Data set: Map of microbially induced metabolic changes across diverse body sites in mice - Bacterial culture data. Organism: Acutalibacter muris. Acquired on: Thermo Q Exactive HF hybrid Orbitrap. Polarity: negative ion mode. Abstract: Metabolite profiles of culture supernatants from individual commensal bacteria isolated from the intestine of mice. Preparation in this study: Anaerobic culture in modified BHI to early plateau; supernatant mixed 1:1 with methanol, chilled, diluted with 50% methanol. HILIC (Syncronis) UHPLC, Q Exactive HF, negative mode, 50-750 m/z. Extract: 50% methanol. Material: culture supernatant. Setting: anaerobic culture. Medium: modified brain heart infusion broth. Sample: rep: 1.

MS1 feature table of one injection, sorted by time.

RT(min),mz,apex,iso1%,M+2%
9.27,83.930,1.7e4,-,-
9.28,119.924,1.5e4,-,-
9.28,158.900,1.2e4,-,-
9.28,155.873,1.2e4,-,-
9.31,100.926,7.1e4,5,-
9.31,146.921,5.8e4,-,-
9.31,100.914,2.2e4,-,-
9.31,136.892,1.6e4,-,-
9.32,146.927,1.9e4,-,-
9.36,100.926,6.1e4,6,-
9.37,100.952,2.0e4,-,-
9.38,192.928,4.3e4,-,-
9.38,129.936,3.3e4,-,-
9.38,83.930,1.2e4,-,-
9.41,117.919,7.6e4,-,-
9.43,189.920,2.8e4,-,-
9.43,145.926,2.0e4,-,-
9.45,101.941,3.3e4,-,-
9.45,146.927,1.8e4,-,-
9.45,83.930,1.2e4,-,-
9.46,100.926,5.8e4,-,-
9.46,128.928,3.7e4,-,-
9.46,97.931,2.7e4,-,-
9.46,331.107,2.0e4,-,-
9.46,224.802,2.0e4,-,-
9.47,116.035,4.0e4,-,-
9.47,102.937,1.9e4,-,-
9.49,100.926,5.7e4,-,-
9.50,207.930,7.2e4,-,-
9.50,114.934,3.2e4,-,-
9.50,286.094,1.2e4,-,-
9.51,135.894,6.7e4,-,-
9.51,100.926,5.6e4,-,-
9.54,100.926,5.1e4,-,-
9.54,115.897,1.4e4,-,-
9.54,83.930,1.2e4,-,-
9.55,100.952,1.8e4,-,-
9.56,312.835,4.0e4,-,-
9.57,131.071,4.7e4,-,-
9.57,101.941,2.8e4,-,-
9.59,100.926,5.8e4,-,-
9.59,61.988,1.1e4,-,-
9.61,146.927,1.7e4,-,-
9.62,116.035,4.2e4,5,-
9.62,129.055,3.3e4,-,-
9.66,137.891,2.0e4,-,-
9.69,163.897,8.9e4,-,-
9.70,100.926,5.2e4,-,-
9.70,328.808,2.9e4,-,-
9.70,117.055,1.5e4,-,-
9.71,144.066,2.3e4,6,-
9.71,121.904,1.6e4,-,-
9.71,352.852,1.1e4,-,-
9.73,134.896,1.1e4,-,-
9.74,96.969,3.6e4,-,-
9.75,83.930,1.1e4,-,-
9.76,101.941,2.4e4,-,-
9.80,100.926,5.0e4,-,-
9.80,207.836,4.3e4,-,-
9.80,96.969,3.3e4,-,-
9.80,114.934,2.6e4,-,-
9.83,146.927,1.5e4,-,-
9.85,145.931,2.0e4,-,-
9.85,117.924,1.4e4,-,-
9.89,117.919,5.4e4,-,-
9.90,97.931,2.1e4,-,-
9.91,101.941,2.1e4,-,-
9.95,117.919,4.8e4,-,-
9.95,97.931,2.0e4,-,-
10.00,119.907,4.9e4,-,-
10.02,114.934,2.2e4,-,-
10.02,101.941,2.1e4,-,-
10.02,195.050,1.6e4,-,-
10.02,145.931,1.4e4,-,-
10.02,179.891,1.3e4,-,-
10.04,100.914,1.3e4,-,-
10.07,117.919,5.1e4,-,-
10.07,117.928,4.7e4,-,-
10.07,96.969,2.3e4,-,-
10.08,145.930,1.3e4,-,-
10.12,116.035,3.6e4,5,-
10.14,128.928,2.6e4,-,-
10.14,145.931,1.1e4,-,-
10.17,117.928,4.4e4,-,-
10.24,142.050,2.4e4,-,-
10.24,117.924,1.1e4,-,-
10.27,96.969,2.0e4,-,-
10.28,331.106,1.2e4,-,-
10.29,101.941,1.6e4,-,-
10.33,100.926,3.2e4,-,-
10.33,209.833,2.5e4,-,-
10.34,205.839,7.9e4,-,-
10.34,217.864,4.0e4,-,-
10.34,117.928,3.7e4,-,-
10.34,127.870,1.6e4,-,-
10.34,117.055,1.4e4,-,-
10.36,215.867,6.2e4,-,-
10.36,87.008,4.1e4,-,-
10.36,116.035,3.1e4,-,-
10.37,171.946,2.6e4,-,-
10.41,207.836,7.4e4,-,-
10.41,125.873,2.3e4,-,-
10.41,96.969,1.5e4,-,-
10.51,96.969,1.6e4,-,-
10.55,117.919,3.4e4,-,-
10.56,101.941,1.5e4,-,-
10.57,100.926,2.2e4,-,-
10.60,117.928,3.4e4,-,-
10.66,117.919,3.1e4,-,-
10.80,101.941,1.1e4,-,-
10.81,114.934,1.4e4,-,-
10.84,193.926,4.2e4,-,-
10.85,225.896,2.6e4,-,-
10.85,100.926,1.9e4,-,-
10.88,149.936,4.5e4,-,-
10.89,117.928,2.9e4,8,-
10.90,195.810,3.8e4,-,-
10.91,197.807,4.5e4,3,46
10.93,257.818,1.1e4,-,-
10.94,153.868,2.9e4,-,-
10.94,100.926,1.8e4,-,-
10.98,207.836,6.6e4,-,-
11.00,87.008,2.9e4,-,-
11.01,128.928,1.8e4,-,-
11.01,137.891,1.0e4,-,-
11.05,257.818,1.1e4,-,-
11.07,117.928,2.6e4,-,-
11.08,96.969,1.2e4,-,-
11.09,144.066,1.8e4,-,-
11.10,117.919,3.0e4,-,-
11.10,117.928,2.6e4,-,-
11.10,100.926,2.1e4,-,-
11.12,116.035,2.9e4,-,-
11.17,117.928,2.6e4,-,-
11.18,117.055,1.2e4,-,-
11.19,114.934,1.2e4,-,-
11.20,117.919,3.1e4,-,-
11.20,100.926,2.0e4,-,-
11.24,100.926,1.8e4,-,-
11.29,100.926,1.7e4,-,-
11.31,117.928,2.8e4,-,-
11.32,114.934,1.3e4,-,-
11.33,100.926,1.8e4,8,-
11.33,142.050,1.3e4,-,-
11.37,117.928,2.7e4,-,-
11.39,96.960,1.8e4,-,-
11.39,100.926,1.3e4,-,-
11.41,137.035,1.8e4,-,-
11.42,116.035,2.5e4,-,-
11.46,117.928,2.6e4,-,-
11.52,117.055,1.2e4,-,-
11.56,117.919,2.8e4,-,-
11.60,117.928,2.8e4,-,-
11.60,116.035,2.7e4,-,-
11.65,117.919,2.8e4,-,-
11.66,117.928,2.7e4,-,-
11.66,87.008,2.4e4,-,-
11.70,117.919,2.8e4,-,-
11.70,116.035,2.5e4,-,-
11.79,100.926,1.4e4,4,-
11.85,117.919,2.7e4,-,-
11.89,100.926,1.6e4,-,-
11.99,117.919,2.9e4,-,-
12.00,144.066,1.5e4,-,-
